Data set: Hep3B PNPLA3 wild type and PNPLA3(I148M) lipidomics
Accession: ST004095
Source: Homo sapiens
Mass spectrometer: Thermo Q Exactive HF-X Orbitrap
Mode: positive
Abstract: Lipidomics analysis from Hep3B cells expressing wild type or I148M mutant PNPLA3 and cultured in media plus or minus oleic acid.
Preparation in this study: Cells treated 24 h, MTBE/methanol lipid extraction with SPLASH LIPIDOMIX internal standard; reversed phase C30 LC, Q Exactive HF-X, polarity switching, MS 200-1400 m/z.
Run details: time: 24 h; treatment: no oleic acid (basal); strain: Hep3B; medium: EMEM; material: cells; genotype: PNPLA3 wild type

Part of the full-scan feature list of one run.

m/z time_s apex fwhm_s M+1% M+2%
690.6502 940 7.9e6 5 43 10
646.6130 941 3.2e7 5 46 11
628.6024 941 2.6e7 5 48 19
668.5944 941 2.2e7 6 48 11
810.6815 943 2.5e7 5 50 16
832.6621 943 1.0e7 6 52 16
792.6707 943 7.7e6 5 57 16
813.6840 945 4.9e8 14 54 15
835.6656 945 4.6e7 13 - -
836.6690 949 2.4e7 13 - -
774.6007 950 1.9e7 7 47 14
620.5974 953 2.1e7 6 47 12
602.5868 953 1.8e7 6 45 -
642.5792 953 1.3e7 6 46 11
784.6659 955 3.2e7 5 50 14
766.6552 955 1.1e7 5 51 17
806.6478 955 1.0e7 5 52 17
817.6507 958 1.2e7 27 - -
850.6307 958 7.8e6 8 63 -
787.6685 961 2.3e8 18 51 14
809.6503 961 2.2e7 14 51 14
842.6628 961 1.2e7 24 56 17
816.6474 964 2.3e7 28 - -
790.6311 969 1.2e7 20 - -
656.5949 969 1.1e7 5 49 13
634.6130 969 8.6e6 5 46 10
616.6030 969 8.0e6 5 48 9
824.6155 971 2.2e7 7 54 18
813.6842 980 1.4e8 18 55 25
835.6659 980 1.2e7 12 55 24
1136.8028 989 3.3e7 6 68 25
666.6028 989 2.0e7 6 50 14
671.5582 989 1.3e7 6 50 13
827.6998 990 1.2e7 13 54 -
614.5716 992 1.6e7 4 45 8
798.6814 992 1.4e7 6 49 14
619.5269 992 1.3e7 6 40 10
1216.0649 992 7.7e6 4 80 37
341.3048 993 1.2e7 5 23 3
634.6130 993 1.0e7 4 46 16
